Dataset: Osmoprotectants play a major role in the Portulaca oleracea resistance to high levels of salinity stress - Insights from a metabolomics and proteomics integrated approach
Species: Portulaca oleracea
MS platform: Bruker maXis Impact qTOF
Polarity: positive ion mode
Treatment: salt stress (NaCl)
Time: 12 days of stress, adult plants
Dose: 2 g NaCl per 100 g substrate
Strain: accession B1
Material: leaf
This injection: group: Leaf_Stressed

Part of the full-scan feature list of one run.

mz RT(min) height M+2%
828.689 6.18 1.1e3 -
874.723 6.18 9.6e2 -
295.298 6.18 8.3e2 -
550.627 6.18 8.1e2 -
739.536 6.19 9.9e2 -
490.858 6.19 8.0e2 -
331.001 6.19 7.7e2 -
452.360 6.20 1.3e3 -
700.550 6.20 8.5e2 -
719.849 6.20 8.0e2 -
299.256 6.20 7.3e2 -
324.151 6.20 1.2e3 -
378.898 6.20 1.0e3 -
894.313 6.21 1.2e3 -
933.008 6.21 9.6e2 -
664.464 6.21 8.5e2 -
739.200 6.21 7.8e2 -
613.557 6.22 1.1e3 -
345.136 6.22 1.1e3 -
911.669 6.22 1.0e3 -
438.379 6.23 8.5e2 -
371.229 6.24 8.0e2 -
512.414 6.24 8.0e2 -
990.713 6.24 7.6e2 -
526.430 6.24 7.4e2 -
339.288 6.25 1.2e3 -
816.592 6.25 8.6e2 -
577.516 6.25 9.0e2 -
952.689 6.26 8.3e2 -
797.244 6.28 1.3e3 -
933.344 6.28 8.0e2 -
984.202 6.29 1.1e3 -
913.994 6.29 9.0e2 -
1521.966 6.29 8.3e2 -
300.929 6.29 7.9e2 -
910.672 6.30 9.8e2 -
896.704 6.30 9.7e2 -
353.265 6.30 9.4e2 -
719.854 6.30 7.4e2 -
331.923 6.30 7.2e2 -
397.271 6.30 7.2e2 -
972.035 6.30 8.0e2 -
897.140 6.31 9.1e2 -
817.258 6.31 9.1e2 -
431.240 6.31 9.0e2 -
1071.262 6.31 8.5e2 -
315.156 6.32 8.6e2 -
664.463 6.32 8.2e2 -
720.525 6.32 7.8e2 -
506.848 6.33 8.1e2 -
308.193 6.34 9.2e2 -
661.811 6.35 8.3e2 -
894.649 6.36 1.1e3 -
549.405 6.36 9.8e2 -
797.909 6.36 8.9e2 -
855.954 6.36 8.0e2 -
810.075 6.36 7.8e2 -
894.983 6.37 7.8e2 -
545.506 6.38 1.4e3 -
562.532 6.38 1.2e3 -
623.029 6.38 8.3e2 -
739.869 6.38 7.7e2 -
453.782 6.38 7.6e2 -
290.181 6.38 7.6e2 -
546.509 6.39 9.3e2 -
1013.221 6.39 8.4e2 -
495.831 6.39 1.2e3 -
490.858 6.39 1.0e3 -
955.181 6.39 9.3e2 -
383.365 6.39 8.9e2 -
722.513 6.39 7.8e2 -
603.475 6.40 8.6e2 -
378.899 6.40 7.8e2 -
586.501 6.41 1.3e3 -
720.523 6.41 1.0e3 -
777.896 6.41 8.4e2 -
642.466 6.41 7.2e2 -
991.050 6.42 8.4e2 -
897.139 6.43 9.0e2 -
778.566 6.43 7.8e2 -
867.617 6.44 1.1e3 -
894.314 6.44 1.0e3 -
486.305 6.44 1.1e3 -
1012.721 6.44 8.9e2 -
331.922 6.44 7.4e2 -
664.460 6.45 9.5e2 -
662.146 6.45 9.4e2 -
855.619 6.45 9.2e2 -
926.160 6.45 9.2e2 -
372.884 6.45 7.7e2 -
680.480 6.45 7.5e2 -
367.114 6.48 7.7e2 -
829.554 6.48 7.5e2 -
681.491 6.49 1.1e3 -
509.847 6.49 1.0e3 -
531.851 6.49 1.2e3 -
767.630 6.49 1.0e3 -
983.700 6.49 1.0e3 -
506.852 6.49 7.3e2 -
1013.222 6.49 7.2e2 -
433.329 6.50 9.5e2 -
371.227 6.50 8.9e2 -
766.627 6.51 1.1e3 -
925.659 6.51 8.6e2 -
306.894 6.51 7.6e2 -
720.188 6.52 1.1e3 -
299.872 6.52 8.7e2 -
406.328 6.52 7.4e2 -
897.139 6.54 8.9e2 -
797.242 6.54 7.7e2 -
770.640 6.54 7.2e2 -
747.603 6.54 1.1e3 -
453.782 6.54 8.3e2 -
855.955 6.54 8.2e2 -
452.393 6.54 7.2e2 -
816.589 6.55 8.0e2 -
839.098 6.56 9.9e2 -
971.703 6.56 9.8e2 -
683.571 6.56 8.9e2 -
778.563 6.56 8.4e2 -
739.199 6.56 8.0e2 -
306.892 6.56 7.8e2 -
383.362 6.56 7.5e2 -
1521.968 6.57 1.4e3 -
684.200 6.57 9.6e2 -
809.577 6.57 9.6e2 -
468.388 6.57 9.4e2 -
424.895 6.58 1.3e3 -
360.322 6.58 8.8e2 -
983.703 6.59 8.8e2 -
991.383 6.59 8.7e2 -
913.661 6.59 1.2e3 -
955.181 6.60 8.8e2 -
388.254 6.61 1.0e3 -
473.828 6.61 9.4e2 -
438.378 6.61 9.4e2 -
874.629 6.61 7.9e2 -
681.827 6.61 7.4e2 -
409.381 6.62 1.1e3 -
1042.240 6.62 9.6e2 -
838.595 6.62 9.3e2 -
913.995 6.62 8.2e2 -
1013.221 6.62 8.0e2 -
664.457 6.62 7.3e2 -
778.230 6.63 1.1e3 -
465.348 6.63 9.4e2 -
490.858 6.63 8.7e2 -
720.522 6.63 7.8e2 -
300.895 6.64 1.1e3 -
518.528 6.64 1.0e3 -
341.304 6.64 9.8e2 -
297.241 6.64 8.0e2 -
505.852 6.64 1.2e3 -
800.615 6.64 8.7e2 -
896.638 6.65 1.2e3 -
839.099 6.65 9.7e2 -
1521.967 6.65 7.7e2 -
524.486 6.66 1.3e3 -
541.458 6.67 9.0e2 -
832.236 6.67 8.2e2 -
330.175 6.67 7.8e2 -
308.192 6.67 7.6e2 -
984.202 6.68 9.2e2 -
299.872 6.68 7.3e2 -
431.241 6.69 9.2e2 -
739.202 6.69 7.4e2 -
664.464 6.69 9.4e2 -
797.912 6.69 7.7e2 -
500.518 6.70 1.5e3 -
444.419 6.71 1.3e3 -
1070.765 6.71 9.4e2 -
893.536 6.71 7.7e2 -
991.382 6.71 7.2e2 -
354.283 6.72 1.2e3 -
719.853 6.72 1.1e3 -
306.893 6.72 1.0e3 -
758.218 6.73 1.1e3 -
855.952 6.73 7.5e2 -
739.868 6.73 7.3e2 -
752.034 6.73 7.2e2 -
700.840 6.74 1.1e3 -
1030.078 6.74 9.4e2 -
449.375 6.74 9.1e2 -
1013.222 6.74 8.8e2 -
878.813 6.74 8.1e2 -
984.705 6.74 7.2e2 -
748.611 6.75 1.1e3 -
739.535 6.75 1.0e3 -
449.370 6.75 9.4e2 -
406.328 6.76 9.7e2 -
933.343 6.76 8.0e2 -
810.076 6.77 8.5e2 -
836.271 6.78 1.3e3 -
836.606 6.78 8.2e2 -
353.265 6.78 7.9e2 -
1010.733 6.79 8.3e2 -
397.271 6.79 8.0e2 -
359.314 6.79 1.1e3 -
991.049 6.79 1.0e3 -
843.664 6.80 1.3e3 -
